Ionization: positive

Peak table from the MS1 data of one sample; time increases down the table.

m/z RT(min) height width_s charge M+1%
477.829 10.07 4.1e0 7 - -
103.962 10.08 1.5e1 10 - -
130.971 10.08 1.1e1 17 - -
109.971 10.10 1.9e1 12 - -
281.056 10.10 6.1e0 5 - -
128.957 10.12 1.8e1 28 - -
118.966 10.12 1.4e1 8 - -
100.233 10.12 7.6e0 9 - -
113.522 10.12 7.1e0 11 - -
161.972 10.13 1.8e1 35 - -
153.129 10.13 1.3e1 5 - -
111.118 10.13 1.2e1 12 - -
108.965 10.15 2.2e1 18 - -
183.969 10.15 1.3e1 8 - -
155.975 10.15 1.1e1 16 - -
102.011 10.15 1.1e1 8 - -
313.908 10.17 1.4e1 4 - -
284.914 10.17 6.8e0 11 - -
459.811 10.19 1.2e1 11 - -
118.963 10.19 1.1e1 12 - -
112.959 10.19 1.1e1 13 - -
121.104 10.19 9.1e0 10 - -
153.958 10.20 2.7e1 9 - -
252.866 10.20 1.8e1 8 - -
332.271 10.20 1.3e1 6 - -
346.303 10.20 1.1e1 7 - -
127.972 10.20 8.9e0 11 - -
102.509 10.22 2.1e1 31 - -
162.990 10.22 1.8e1 10 - -
209.195 10.22 1.8e1 17 - -
184.928 10.22 1.8e1 5 - -
174.961 10.22 1.0e1 5 - -
426.835 10.22 5.1e0 9 - -
171.153 10.22 4.1e0 8 - -
243.885 10.24 2.2e1 9 - -
110.019 10.24 1.3e1 14 - -
126.966 10.24 1.1e1 11 - -
159.968 10.24 1.0e1 11 - -
149.137 10.24 9.1e0 8 - -
289.855 10.25 1.7e1 9 - -
109.972 10.25 1.5e1 5 - -
179.071 10.25 5.1e0 18 - -
297.241 10.27 1.6e1 7 - -
102.131 10.27 1.4e1 9 - -
156.994 10.29 2.3e1 11 - -
258.868 10.29 1.8e1 7 - -
266.900 10.29 1.2e1 8 - -
185.923 10.30 2.2e1 10 - -
149.940 10.30 1.9e1 10 - -
101.072 10.30 1.8e1 10 - -
153.127 10.30 1.1e1 6 - -
100.883 10.30 6.5e0 11 - -
251.203 10.30 4.1e0 7 - -
252.862 10.32 1.6e1 5 - -
114.019 10.32 1.0e1 15 - -
189.928 10.34 1.4e1 8 - -
294.889 10.34 8.1e0 6 - -
124.965 10.36 2.2e1 7 - -
149.933 10.36 1.5e1 16 - -
108.025 10.36 8.1e0 15 - -
328.859 10.36 8.0e0 8 - -
178.995 10.37 2.5e1 20 - -
185.927 10.37 2.5e1 18 - -
119.963 10.37 1.2e1 8 - -
130.010 10.37 7.1e0 8 - -
101.462 10.37 4.1e0 8 - -
250.862 10.41 1.5e1 8 - -
102.092 10.41 4.1e0 6 - -
114.960 10.42 2.2e1 23 - -
165.992 10.42 1.4e1 11 - -
103.965 10.42 1.3e1 13 - -
445.772 10.42 3.0e0 8 - -
291.894 10.44 1.4e1 9 - -
100.700 10.44 5.1e0 4 - -
184.925 10.46 1.4e1 7 - -
313.909 10.47 1.5e1 8 - -
126.970 10.47 1.4e1 8 - -
295.890 10.47 1.4e1 16 - -
102.962 10.47 9.1e0 8 - -
113.520 10.47 7.1e0 6 - -
267.901 10.49 2.1e1 5 - -
155.972 10.49 9.1e0 4 - -
100.232 10.49 8.5e0 8 - -
126.966 10.51 1.4e1 10 - -
135.935 10.51 7.1e0 7 - -
100.331 10.51 7.1e0 8 - -
199.923 10.51 6.1e0 7 - -
250.868 10.53 1.6e1 7 - -
245.886 10.54 1.8e1 15 - -
301.876 10.54 1.0e1 11 - -
135.974 10.54 1.0e1 11 - -
127.968 10.54 5.1e0 10 - -
254.863 10.56 1.6e1 8 - -
124.963 10.56 1.5e1 26 - -
183.928 10.56 1.5e1 13 - -
259.862 10.56 1.2e1 4 - -
109.971 10.58 2.2e1 28 - -
133.974 10.58 2.1e1 13 - -
183.965 10.58 9.1e0 10 - -
181.928 10.59 1.7e1 33 - -
109.974 10.59 1.5e1 8 - -
114.981 10.59 1.1e1 13 - -
102.010 10.59 9.8e0 12 - -
297.875 10.59 5.1e0 9 - -
341.837 10.59 4.1e0 10 - -
405.768 10.59 3.0e0 10 - -
243.885 10.61 1.9e1 6 - -
128.955 10.61 1.5e1 12 - -
189.930 10.61 1.1e1 6 - -
460.812 10.61 8.1e0 9 - -
153.130 10.61 6.1e0 14 - -
330.868 10.61 6.1e0 9 - -
165.990 10.63 1.8e1 9 - -
146.986 10.63 7.1e0 11 - -
188.981 10.63 5.1e0 8 - -
149.935 10.64 1.9e1 9 - -
100.421 10.64 1.2e1 6 - -
231.948 10.64 7.1e0 7 - -
108.025 10.64 7.1e0 11 - -
279.227 10.64 3.0e0 8 - -
102.966 10.66 1.4e1 4 - -
147.953 10.68 1.8e1 11 - -
141.958 10.70 2.5e1 8 - -
156.995 10.70 1.2e1 9 - -
272.876 10.70 1.2e1 11 - -
119.959 10.70 1.1e1 23 - -
111.967 10.70 9.9e0 8 - -
255.869 10.70 7.1e0 7 - -
108.518 10.71 1.6e1 8 - -
185.989 10.71 1.1e1 21 - -
163.969 10.71 1.1e1 15 - -
112.955 10.71 9.1e0 8 - -
100.636 10.71 6.1e0 10 - -
267.901 10.73 1.8e1 12 - -
185.925 10.75 2.3e1 19 - -
354.286 10.75 9.1e0 5 - -
114.076 10.75 4.6e0 14 - -
111.978 10.76 1.7e1 8 - -
252.862 10.76 1.2e1 7 - -
101.077 10.76 1.2e1 10 - -
102.128 10.76 9.1e0 8 - -
102.509 10.78 2.3e1 54 - -
108.967 10.78 1.6e1 12 - -
284.906 10.78 5.1e0 12 - -
128.951 10.80 1.4e1 4 - -
109.974 10.80 1.3e1 9 - -
101.241 10.80 3.0e0 12 - -
165.987 10.81 1.0e1 10 - -
100.758 10.81 6.1e0 9 - -
101.319 10.81 5.1e0 7 - -
178.996 10.83 2.3e1 14 - -
313.910 10.83 1.4e1 15 - -
289.846 10.83 1.0e1 7 - -
109.519 10.83 6.1e0 8 - -
189.936 10.85 1.3e1 6 - -
273.887 10.85 8.9e0 13 - -
286.854 10.85 5.5e0 12 - -
102.133 10.85 5.5e0 7 - -
184.932 10.88 1.6e1 9 - -
287.853 10.88 1.3e1 7 - -
190.923 10.88 6.1e0 11 - -
185.930 10.90 2.4e1 6 - -
156.998 10.90 2.4e1 9 - -
241.882 10.90 1.4e1 7 - -
100.350 10.90 9.7e0 9 - -
100.101 10.92 8.1e0 7 - -
105.964 10.92 7.5e0 8 - -
290.890 10.92 5.1e0 8 - -
101.241 10.92 3.0e0 12 - -
189.930 10.93 1.3e1 17 - -
109.515 10.93 9.1e0 55 - -
337.833 10.93 4.1e0 8 - -
186.925 10.95 1.4e1 12 - -
128.957 10.95 1.0e1 10 - -
100.612 10.95 8.1e0 8 - -
149.035 10.95 5.1e0 10 - -
158.005 10.97 2.3e1 24 - -
130.972 10.97 7.7e0 10 - -
215.896 10.97 5.6e0 12 - -
135.973 10.98 1.1e1 4 - -
119.963 10.98 1.1e1 12 - -
241.886 10.98 1.1e1 11 - -
297.255 10.98 7.1e0 10 - -
285.844 10.98 6.1e0 8 - -
314.917 10.98 5.1e0 6 - -
113.517 10.98 4.1e0 19 - -
185.926 11.00 1.7e1 8 - -
295.898 11.00 1.2e1 12 - -
441.796 11.00 1.0e1 8 - -
146.983 11.00 8.1e0 12 - -
101.308 11.00 6.1e0 7 - -
186.922 11.02 8.7e0 9 - -
211.437 11.04 1.1e1 11 - -
283.861 11.04 8.9e0 5 - -
100.333 11.05 1.2e1 8 - -
163.969 11.05 8.1e0 13 - -
100.418 11.07 1.7e1 8 - -
102.012 11.07 1.3e1 15 - -
108.909 11.07 4.1e0 6 - -
178.991 11.09 2.1e1 7 - -
